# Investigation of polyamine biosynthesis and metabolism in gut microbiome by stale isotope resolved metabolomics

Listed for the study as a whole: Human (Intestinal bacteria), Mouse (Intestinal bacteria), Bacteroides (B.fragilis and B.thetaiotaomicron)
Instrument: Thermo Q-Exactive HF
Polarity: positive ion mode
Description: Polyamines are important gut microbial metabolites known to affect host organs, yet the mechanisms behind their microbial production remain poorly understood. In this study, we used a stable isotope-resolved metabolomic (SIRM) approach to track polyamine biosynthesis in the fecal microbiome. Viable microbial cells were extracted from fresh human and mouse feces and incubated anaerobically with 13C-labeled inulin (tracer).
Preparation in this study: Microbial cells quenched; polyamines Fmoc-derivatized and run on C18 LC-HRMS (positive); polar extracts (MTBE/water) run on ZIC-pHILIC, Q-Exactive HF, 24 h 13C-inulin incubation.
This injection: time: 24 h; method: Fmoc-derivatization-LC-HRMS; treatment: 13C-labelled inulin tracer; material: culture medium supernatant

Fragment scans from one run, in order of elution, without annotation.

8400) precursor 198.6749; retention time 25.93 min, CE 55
54.6481/8319
65.7286/9999
88.5114/9345
109.3084/9232
168.2563/9228

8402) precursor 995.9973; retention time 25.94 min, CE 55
149.9636/8788
162.1765/8232
255.9759/7983
304.7497/8852
524.1835/8920
577.6393/8573
840.9311/9350
861.7327/9838
872.2554/9999

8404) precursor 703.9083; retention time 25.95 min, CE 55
70.0800/8734
71.0803/7309
97.1270/9999
490.1151/9584
650.3523/9306

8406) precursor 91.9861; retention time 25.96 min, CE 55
50.5521/6913
51.6404/6811
53.3667/7968
54.0165/7216
62.2625/9242
62.7817/9130
80.8789/9999

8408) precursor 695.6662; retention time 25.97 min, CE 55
50.9163/6713
103.1162/8471
109.9854/9999
124.9902/9516
161.1262/8622
289.8708/9159

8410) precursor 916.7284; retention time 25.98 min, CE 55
238.0648/8246
250.9955/6918
383.3168/8598
844.5934/9999

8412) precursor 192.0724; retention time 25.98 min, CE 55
51.4208/7436
121.0545/9999
126.2143/9428
135.3890/8583
140.4288/8988
141.5623/8280

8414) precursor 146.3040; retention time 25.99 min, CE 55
51.7158/7655
56.9216/8481
57.6863/8222
65.2184/8661
78.6162/8232
82.1316/8193
114.6834/9491
116.4506/9477
140.0866/9999

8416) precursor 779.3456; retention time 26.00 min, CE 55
75.8748/7680
139.8916/7797
234.2397/7665
310.6765/9999
469.3112/8715
644.8157/8935

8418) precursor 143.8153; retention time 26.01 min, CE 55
56.6011/7953
73.6910/7499
85.5965/8422
99.8493/9125
112.1884/9999
116.5436/8368

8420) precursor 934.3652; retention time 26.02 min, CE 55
76.0499/6806
140.8308/7436
194.0357/6640
281.3335/9999
507.0388/7895
666.8505/8817
736.3699/8134
826.1072/8622

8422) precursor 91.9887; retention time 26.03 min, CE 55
50.3949/7748
51.6637/9999
56.9912/9652
61.9288/8876

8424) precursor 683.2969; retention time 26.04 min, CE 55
65.9351/8949
185.1146/9999
238.0431/9267
261.7735/9989
540.8229/9086

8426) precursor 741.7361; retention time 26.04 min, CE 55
72.9809/8158
74.9426/7577
97.0874/8559
165.1447/9999

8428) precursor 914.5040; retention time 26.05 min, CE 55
136.0987/9613
232.9946/8490
235.8011/8388
238.8044/7900
486.2285/9569
636.6633/9999

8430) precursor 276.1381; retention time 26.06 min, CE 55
64.9374/9179
85.8852/8930
87.0077/9999
250.1456/9315

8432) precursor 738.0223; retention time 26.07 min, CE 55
54.8907/8412
63.9479/7197
187.1142/9999
245.8790/9770

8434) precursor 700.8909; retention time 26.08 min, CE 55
126.9427/7895
136.1349/9999
178.0936/8842
405.0194/9970
472.2261/8969

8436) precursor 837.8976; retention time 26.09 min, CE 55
84.4396/8608
87.3965/7558
136.5318/9481
156.2242/8969
270.8958/9901
364.4633/9579
476.2647/9115
575.6133/9999

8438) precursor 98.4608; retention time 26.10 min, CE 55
71.1685/9999

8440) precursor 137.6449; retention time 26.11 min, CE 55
50.0386/7319
51.9917/7529
61.9687/8539
67.5248/7455
103.8295/9999

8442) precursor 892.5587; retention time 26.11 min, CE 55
112.8640/7084
197.1543/6933
274.9931/6152
414.3718/6879
489.9405/7597
716.6028/9999

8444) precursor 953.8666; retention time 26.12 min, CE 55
71.6321/7421
353.0293/8666
367.0382/9999

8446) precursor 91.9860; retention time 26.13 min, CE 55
51.7804/6508
85.9490/9999

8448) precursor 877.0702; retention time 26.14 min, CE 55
129.1537/8608
443.0890/9999
540.8576/9608
624.9750/8778

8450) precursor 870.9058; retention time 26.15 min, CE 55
105.8820/8095
510.7181/9999
518.8802/9521
529.4127/8402

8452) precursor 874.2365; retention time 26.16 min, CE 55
91.9859/9999
100.9590/8422
105.0646/9179
192.2006/9193
707.6835/8857

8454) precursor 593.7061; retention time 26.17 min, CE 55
62.5158/7236
67.1456/8100
83.2699/9374
151.3280/8920
190.3636/7636
199.2717/7695
202.8265/8510
207.2452/8817
379.7698/9999

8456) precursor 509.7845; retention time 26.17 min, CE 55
73.9920/9682
82.9006/9999
182.1401/8959
194.0349/9833
401.7469/9872

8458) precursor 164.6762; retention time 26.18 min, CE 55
52.6617/7197
68.2591/8212
76.1468/9325
84.1276/7914
93.9950/8500
112.2207/9335
124.1492/7817
159.9666/9999

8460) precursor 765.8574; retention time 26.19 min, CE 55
61.8231/7655
63.2689/7446
117.7367/8759
125.1721/9550
680.0127/9999

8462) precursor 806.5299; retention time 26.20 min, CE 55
57.4676/8334
70.3627/8324
87.7205/9965
89.3471/9369
172.4077/9916
290.7726/9999

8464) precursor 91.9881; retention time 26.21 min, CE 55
52.3625/8222
66.7998/9999
72.0535/9023
74.0957/8725
74.1194/9057
77.0769/8446
85.2648/8793

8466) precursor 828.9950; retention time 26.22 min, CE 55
89.0946/9301
135.0966/7509
173.1166/7973
234.1380/8407
269.9988/9735
582.4999/8876
608.0658/8310
764.9244/9999

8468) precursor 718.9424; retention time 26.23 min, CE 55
51.8623/6401
61.4348/7245
68.9833/6889
73.4552/8149
130.6039/7734
150.3161/8485
301.4906/8944
333.5062/8134
449.2458/9369
697.9736/9999

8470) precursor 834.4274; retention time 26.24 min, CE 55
63.0395/7665
81.9581/7704
166.1102/9999
219.7827/8515

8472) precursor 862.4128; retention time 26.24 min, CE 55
62.5365/6674
88.8695/6450
93.2289/7612
99.0524/6552
129.2392/8036
176.4276/6948
361.4711/7685
408.5703/9999

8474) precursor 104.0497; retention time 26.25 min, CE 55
80.8739/8417
84.8667/8354
91.9210/8412
91.9870/9999
97.8647/8734

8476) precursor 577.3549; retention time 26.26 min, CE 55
100.4948/7284
371.7807/9999

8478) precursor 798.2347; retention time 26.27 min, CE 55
93.8613/7738
121.0602/7392
483.8182/9999
681.7012/9970

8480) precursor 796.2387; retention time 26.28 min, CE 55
86.0816/7875
104.8928/8432
202.1301/8232
365.4079/9145
565.1746/9999
598.1331/9901

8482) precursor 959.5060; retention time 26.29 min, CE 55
190.8173/7348
231.7376/7411
656.6242/9999
725.5887/8134

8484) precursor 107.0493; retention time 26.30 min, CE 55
54.0835/7431
74.3862/9999
81.3471/9457
88.6591/8564
100.7180/8715

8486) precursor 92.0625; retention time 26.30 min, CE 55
59.3246/9999
60.5546/9258
62.4985/8187
65.4981/8608
79.4092/9989

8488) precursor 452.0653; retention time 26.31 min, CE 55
55.5250/7626
63.7194/8110
64.0168/7856
71.3150/8031
137.2969/8022
240.9101/9999

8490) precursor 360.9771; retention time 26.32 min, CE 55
52.5732/8832
56.2906/6996
56.7535/7768
62.0337/6767
76.2006/7519
204.1366/8290
211.4467/8617
277.8220/9115
346.5407/9999

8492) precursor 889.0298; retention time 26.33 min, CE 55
71.0646/8031
76.0357/8090
83.9320/7070
589.4200/9716
744.4106/9999

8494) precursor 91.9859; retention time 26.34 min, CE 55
53.8805/8461
75.1069/9999

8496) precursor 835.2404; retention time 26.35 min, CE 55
135.9664/7348
501.7838/8251
678.5161/8144
807.0798/9999

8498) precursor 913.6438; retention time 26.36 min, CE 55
162.1377/8964
250.0887/8422
265.2199/9315
463.5384/9999
776.0393/9257

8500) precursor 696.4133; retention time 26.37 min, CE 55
79.0010/7680
106.1027/9345
106.1102/8700
185.1657/8554
291.3237/9999
